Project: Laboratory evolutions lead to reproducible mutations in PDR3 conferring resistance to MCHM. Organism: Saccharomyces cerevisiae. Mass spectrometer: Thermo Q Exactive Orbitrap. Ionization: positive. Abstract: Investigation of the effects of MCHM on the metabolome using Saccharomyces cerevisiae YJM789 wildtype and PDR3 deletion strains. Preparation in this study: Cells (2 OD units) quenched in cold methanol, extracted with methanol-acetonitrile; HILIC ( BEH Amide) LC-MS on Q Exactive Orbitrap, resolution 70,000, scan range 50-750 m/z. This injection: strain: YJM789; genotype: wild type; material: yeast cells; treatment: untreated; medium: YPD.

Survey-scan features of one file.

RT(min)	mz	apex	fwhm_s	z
3.57	317.495	3.3e5	7	-
3.57	612.808	2.7e5	6	-
3.57	413.964	2.2e5	13	-
3.57	243.102	1.9e5	48	-
3.58	160.181	1.8e5	11	-
3.58	237.981	1.4e5	30	-
3.58	109.035	1.1e5	14	-
3.58	125.001	1.0e5	10	-
3.58	170.981	7.3e4	6	-
3.59	549.003	3.3e5	8	-
3.59	612.558	2.6e5	7	-
3.59	351.167	2.1e5	3	-
3.59	176.972	2.1e5	39	-
3.59	284.472	2.0e5	7	-
3.59	351.418	1.3e5	6	-
3.59	247.943	1.3e5	8	-
3.59	279.954	1.3e5	29	-
3.59	110.037	8.9e4	6	-
3.59	100.033	8.1e4	6	-
3.61	186.957	7.9e5	65	-
3.61	130.008	4.9e5	47	-
3.62	146.165	1.2e6	7	-
3.62	158.003	1.1e6	61	-
3.62	490.232	3.1e5	9	-
3.62	653.305	2.8e5	10	-
3.62	548.752	2.6e5	9	2
3.62	129.139	2.4e5	10	-
3.62	490.483	1.5e5	10	-
3.62	289.165	1.4e5	37	-
3.62	229.144	9.9e4	45	-
3.62	243.159	9.9e4	16	-
3.63	73.587	6.7e5	9	-
3.63	94.100	2.2e5	8	-
3.63	552.750	1.1e5	3	-
3.63	341.267	9.7e4	14	-
3.63	117.935	8.9e4	18	-
3.63	200.033	8.6e4	14	-
3.63	124.016	8.0e4	7	-
3.65	132.050	1.6e6	20	-
3.65	369.927	7.9e5	9	2
3.65	370.177	6.3e5	10	-
3.65	492.899	3.9e5	7	3
3.65	167.982	1.3e5	36	-
3.66	143.040	2.0e6	28	1
3.66	161.003	1.2e5	27	-
3.66	115.522	9.6e4	6	-
3.67	374.677	2.5e5	8	-
3.67	153.011	1.5e5	35	-
3.67	285.648	1.5e5	5	-
3.67	248.186	1.2e5	28	-
3.67	155.107	8.1e4	6	-
3.69	373.925	2.2e6	9	2
3.69	374.176	1.7e6	7	-
3.69	498.231	9.2e5	7	3
3.69	165.076	7.0e5	5	-
3.69	213.149	5.2e5	72	-
3.69	143.034	2.3e5	24	-
3.69	104.071	2.0e5	30	-
3.69	285.149	1.5e5	5	-
3.69	170.470	8.4e4	6	-
3.70	100.012	1.5e5	22	-
3.70	159.964	1.3e5	22	-
3.70	248.148	1.1e5	6	-
3.70	272.951	9.9e4	6	-
3.71	127.039	1.1e6	5	-
3.71	88.040	8.9e5	39	-
3.71	124.040	3.9e5	26	-
3.71	129.055	3.8e5	6	-
3.71	126.055	3.6e5	6	-
3.71	129.066	2.5e5	15	-
3.71	162.547	2.5e5	6	-
3.71	112.051	2.2e5	10	-
3.71	110.061	2.2e5	7	-
3.71	145.050	2.1e5	6	-
3.71	204.087	1.7e5	6	-
3.71	125.071	1.7e5	4	-
3.71	138.055	1.6e5	19	-
3.71	100.076	1.5e5	40	-
3.71	113.024	1.5e5	6	-
3.71	96.045	1.5e5	24	-
3.71	138.092	1.5e5	4	-
3.71	217.999	1.4e5	18	-
3.71	171.077	1.3e5	43	-
3.71	142.050	1.2e5	14	-
3.71	199.133	1.2e5	40	-
3.71	136.076	1.1e5	6	-
3.71	383.411	1.0e5	5	-
3.71	128.107	9.7e4	14	-
3.73	115.076	5.8e5	142	-
3.73	377.924	5.2e5	6	2
3.73	505.863	8.1e4	8	-
3.73	170.981	8.0e4	10	-
3.74	236.126	3.9e5	9	3
3.74	378.174	3.3e5	9	-
3.74	156.966	2.3e5	50	-
3.74	211.128	2.0e5	6	-
3.74	503.562	1.8e5	11	3
3.74	172.997	1.4e5	21	-
3.74	304.892	1.4e5	34	-
3.74	304.175	1.3e5	14	-
